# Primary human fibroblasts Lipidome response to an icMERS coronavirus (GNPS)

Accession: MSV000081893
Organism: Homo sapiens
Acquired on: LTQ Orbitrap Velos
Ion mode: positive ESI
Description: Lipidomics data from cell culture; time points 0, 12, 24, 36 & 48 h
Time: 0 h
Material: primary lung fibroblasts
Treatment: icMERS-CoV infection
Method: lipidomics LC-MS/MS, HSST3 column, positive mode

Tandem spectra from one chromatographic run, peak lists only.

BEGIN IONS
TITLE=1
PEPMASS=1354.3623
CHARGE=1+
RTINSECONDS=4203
281.007 41
341.025 41
343.094 53
355.163 99
356.127 47
357.118 49
429.085 100
430.140 71
431.157 79
505.208 40
END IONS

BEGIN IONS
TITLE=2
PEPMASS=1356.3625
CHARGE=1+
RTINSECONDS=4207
341.108 49
355.143 69
356.096 44
357.159 100
358.127 46
429.146 53
431.222 68
432.163 66
433.086 48
505.159 52
END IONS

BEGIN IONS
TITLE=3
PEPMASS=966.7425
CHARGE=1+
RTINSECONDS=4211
259.230 11
260.219 9
643.617 29
644.574 100
645.534 100
646.200 5
648.592 7
649.582 8
948.095 4
949.049 6
END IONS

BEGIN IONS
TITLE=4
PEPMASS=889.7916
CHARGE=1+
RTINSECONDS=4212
95.086 89
109.101 89
184.073 100
761.560 82
END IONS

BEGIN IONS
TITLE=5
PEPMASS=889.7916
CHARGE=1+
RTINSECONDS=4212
551.718 13
566.671 13
589.703 14
829.689 27
830.757 16
854.948 15
857.931 13
871.011 23
872.007 100
872.954 75
END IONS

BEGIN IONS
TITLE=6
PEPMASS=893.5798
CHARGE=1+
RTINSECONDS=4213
339.991 11
501.588 70
519.570 100
520.221 4
580.738 4
637.639 3
833.832 3
874.998 9
875.947 18
876.648 10
END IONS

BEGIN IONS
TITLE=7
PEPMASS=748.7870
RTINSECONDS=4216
95.085 2
123.116 2
184.073 100
185.077 2
674.752 5
730.791 2
END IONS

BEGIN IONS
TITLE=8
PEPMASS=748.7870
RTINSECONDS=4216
184.003 6
364.298 4
674.841 9
695.806 12
712.891 5
713.842 100
714.843 3
730.850 20
731.832 34
748.796 88
END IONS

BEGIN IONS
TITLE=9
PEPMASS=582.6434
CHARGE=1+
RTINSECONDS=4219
563.910 44
564.859 2
582.648 100
END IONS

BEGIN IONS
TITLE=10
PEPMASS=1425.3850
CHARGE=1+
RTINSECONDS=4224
325.043 21
326.947 18
341.082 48
355.103 78
356.036 31
429.108 100
430.128 48
431.130 36
503.164 36
504.157 26
END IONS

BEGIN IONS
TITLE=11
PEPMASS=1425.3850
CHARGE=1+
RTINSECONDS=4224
324.965 27
341.064 48
342.034 12
355.039 100
356.038 27
415.108 12
429.177 95
430.179 49
503.125 59
504.223 21
END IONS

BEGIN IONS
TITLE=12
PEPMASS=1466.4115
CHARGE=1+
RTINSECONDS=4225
313.384 35
832.684 33
840.945 42
858.992 61
861.903 58
864.851 36
1327.053 33
1407.435 63
1449.365 100
1450.454 46
END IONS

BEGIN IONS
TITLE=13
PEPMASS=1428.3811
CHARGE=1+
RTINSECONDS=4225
341.100 50
343.046 38
355.040 75
356.092 64
357.131 49
429.113 100
430.117 87
431.122 71
505.247 48
1395.223 42
END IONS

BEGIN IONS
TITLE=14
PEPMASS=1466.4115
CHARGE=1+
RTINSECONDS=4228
565.773 53
849.851 64
858.895 72
875.689 55
888.648 94
1082.196 57
1406.392 74
1434.969 57
1448.185 100
1449.420 97
END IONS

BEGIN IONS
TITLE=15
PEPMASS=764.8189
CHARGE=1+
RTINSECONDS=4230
95.085 6
97.101 4
123.116 4
184.073 33
185.076 6
304.299 6
332.329 6
570.596 100
638.657 7
746.753 7
END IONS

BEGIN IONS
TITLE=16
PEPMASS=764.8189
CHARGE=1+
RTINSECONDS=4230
546.703 11
570.693 58
623.621 17
638.800 9
705.693 6
711.847 12
729.854 44
746.145 10
746.937 58
747.895 100
END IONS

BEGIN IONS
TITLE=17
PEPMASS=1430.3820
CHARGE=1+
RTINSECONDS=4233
342.057 25
343.091 27
355.139 31
357.201 38
429.227 38
430.334 46
431.203 100
432.101 25
433.117 23
504.190 24
END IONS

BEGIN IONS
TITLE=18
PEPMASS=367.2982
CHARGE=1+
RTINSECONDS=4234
81.075 14
137.098 47
231.136 12
243.166 88
257.203 100
271.196 9
285.199 4
297.237 8
311.216 9
324.356 4
END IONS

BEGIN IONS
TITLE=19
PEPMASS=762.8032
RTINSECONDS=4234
155.118 4
184.073 100
185.076 11
186.077 4
649.701 3
END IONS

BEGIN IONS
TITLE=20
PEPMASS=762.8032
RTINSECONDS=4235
184.021 87
577.618 40
648.778 16
649.766 48
702.805 14
727.893 51
730.852 14
744.188 18
744.958 100
745.857 99
END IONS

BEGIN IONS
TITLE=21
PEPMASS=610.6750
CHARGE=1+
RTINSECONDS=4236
591.944 100
593.012 5
END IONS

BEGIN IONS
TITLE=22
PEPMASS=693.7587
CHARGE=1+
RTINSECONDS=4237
325.239 7
328.394 4
633.155 3
635.369 5
661.710 3
674.829 4
675.974 30
676.810 100
END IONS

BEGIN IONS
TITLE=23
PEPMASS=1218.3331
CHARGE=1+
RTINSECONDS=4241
591.660 2
608.668 48
609.672 100
610.676 55
611.679 3
END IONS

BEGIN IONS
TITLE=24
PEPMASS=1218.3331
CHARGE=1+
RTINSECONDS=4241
608.903 51
609.787 100
610.679 47
611.507 2
END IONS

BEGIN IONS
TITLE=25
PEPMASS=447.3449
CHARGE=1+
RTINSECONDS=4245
85.102 21
99.094 18
141.118 72
148.970 5
289.060 100
307.178 32
429.446 3
431.111 5
END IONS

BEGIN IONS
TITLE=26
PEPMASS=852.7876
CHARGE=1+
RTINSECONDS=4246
550.615 7
551.643 24
552.622 54
553.598 56
577.709 24
578.655 84
579.579 100
580.562 7
607.639 7
835.861 16
END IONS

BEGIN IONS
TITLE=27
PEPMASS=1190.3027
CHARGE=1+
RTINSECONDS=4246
296.331 3
352.390 2
580.637 45
581.640 94
582.644 44
608.668 48
609.672 100
610.675 51
END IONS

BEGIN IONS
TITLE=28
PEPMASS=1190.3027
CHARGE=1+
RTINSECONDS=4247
580.815 51
581.782 90
582.741 44
608.836 48
609.798 100
610.757 54
611.470 3
1190.299 2
END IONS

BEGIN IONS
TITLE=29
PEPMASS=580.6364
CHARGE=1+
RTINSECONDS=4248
562.771 100
563.757 45
END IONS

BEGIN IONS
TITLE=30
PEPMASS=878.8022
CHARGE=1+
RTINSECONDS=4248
550.611 6
577.660 35
578.641 100
579.610 99
603.641 10
604.651 40
605.643 48
606.622 8
607.637 8
861.884 31
END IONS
